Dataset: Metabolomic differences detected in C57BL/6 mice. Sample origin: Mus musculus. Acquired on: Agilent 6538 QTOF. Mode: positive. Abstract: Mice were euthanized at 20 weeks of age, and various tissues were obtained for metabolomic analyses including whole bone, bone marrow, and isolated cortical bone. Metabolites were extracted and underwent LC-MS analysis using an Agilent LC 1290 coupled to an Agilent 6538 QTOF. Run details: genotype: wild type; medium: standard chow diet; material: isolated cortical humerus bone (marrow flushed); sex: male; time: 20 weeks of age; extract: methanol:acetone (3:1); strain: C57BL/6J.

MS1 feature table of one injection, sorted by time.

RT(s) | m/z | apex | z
161 | 646.008 | 2.0e3 | -
161 | 793.111 | 2.0e3 | -
162 | 893.163 | 1.0e4 | -
162 | 556.044 | 8.7e3 | 1
162 | 846.102 | 7.1e3 | 1
162 | 919.145 | 6.5e3 | 1
162 | 450.082 | 5.8e3 | -
162 | 671.094 | 5.7e3 | -
162 | 607.040 | 4.7e3 | -
162 | 1051.183 | 3.9e3 | -
162 | 562.863 | 3.1e3 | -
162 | 692.076 | 3.0e3 | -
162 | 1004.118 | 2.5e3 | -
164 | 433.200 | 7.9e3 | -
164 | 714.060 | 6.2e3 | -
164 | 978.141 | 6.1e3 | 1
164 | 641.014 | 3.3e3 | -
164 | 467.242 | 3.0e3 | -
164 | 466.010 | 3.0e3 | -
164 | 931.079 | 2.6e3 | -
164 | 1063.116 | 2.1e3 | -
164 | 799.038 | 1.8e3 | -
165 | 376.039 | 9.4e3 | -
165 | 487.038 | 8.9e3 | -
165 | 666.103 | 6.2e3 | -
165 | 956.161 | 5.5e3 | 1
165 | 572.017 | 4.7e3 | -
165 | 945.565 | 4.5e3 | 1
165 | 751.078 | 3.5e3 | -
165 | 534.057 | 3.1e3 | -
165 | 729.091 | 3.0e3 | -
165 | 789.032 | 2.7e3 | -
165 | 1020.097 | 1.6e3 | -
167 | 934.178 | 8.2e3 | 1
167 | 704.058 | 6.7e3 | -
167 | 413.997 | 6.5e3 | -
167 | 562.360 | 4.3e3 | -
167 | 1041.134 | 3.1e3 | -
167 | 972.134 | 3.1e3 | -
167 | 773.063 | 3.1e3 | -
167 | 392.013 | 3.0e3 | -
167 | 862.076 | 2.9e3 | -
167 | 660.094 | 2.7e3 | -
167 | 492.264 | 2.7e3 | -
167 | 994.114 | 2.6e3 | -
168 | 340.349 | 1.3e4 | -
168 | 335.159 | 7.2e3 | -
168 | 344.990 | 5.3e3 | -
168 | 512.074 | 5.1e3 | -
168 | 635.049 | 3.6e3 | -
168 | 450.282 | 3.6e3 | -
168 | 682.076 | 3.2e3 | -
168 | 387.133 | 3.1e3 | -
168 | 950.150 | 3.1e3 | -
168 | 570.845 | 2.0e3 | 2
168 | 1067.154 | 1.7e3 | -
169 | 643.288 | 8.4e3 | 1
169 | 639.237 | 6.2e3 | 1
169 | 465.057 | 5.2e3 | -
169 | 907.311 | 4.5e3 | 1
169 | 625.219 | 4.4e3 | -
169 | 893.296 | 3.6e3 | -
169 | 649.291 | 3.0e3 | -
169 | 633.315 | 2.1e3 | -
169 | 578.331 | 2.1e3 | -
169 | 561.791 | 2.1e3 | -
169 | 384.107 | 1.4e3 | -
171 | 599.259 | 1.1e4 | 1
171 | 312.322 | 8.7e3 | -
171 | 377.146 | 6.4e3 | -
171 | 871.182 | 5.9e3 | 1
171 | 1065.641 | 4.9e3 | -
171 | 909.139 | 4.8e3 | 1
171 | 777.101 | 4.6e3 | -
171 | 1139.260 | 4.5e3 | 1
171 | 550.326 | 3.8e3 | -
171 | 865.176 | 3.3e3 | -
171 | 1161.242 | 2.7e3 | 1
171 | 1051.605 | 2.6e3 | 1
171 | 514.777 | 2.3e3 | -
171 | 534.821 | 2.3e3 | -
171 | 231.249 | 1.9e3 | -
171 | 563.358 | 1.8e3 | -
172 | 527.815 | 9.3e3 | -
172 | 242.277 | 5.4e3 | -
172 | 368.343 | 4.5e3 | -
172 | 894.169 | 4.2e3 | -
172 | 325.237 | 3.6e3 | -
172 | 487.269 | 2.7e3 | -
172 | 548.842 | 2.6e3 | 2
172 | 1016.660 | 2.4e3 | -
172 | 494.249 | 2.2e3 | -
172 | 548.337 | 2.1e3 | -
172 | 542.838 | 2.1e3 | -
172 | 641.358 | 1.8e3 | -
173 | 949.538 | 1.3e4 | -
173 | 553.308 | 1.2e4 | -
173 | 527.807 | 9.0e3 | -
173 | 437.030 | 6.4e3 | -
173 | 275.072 | 4.9e3 | -
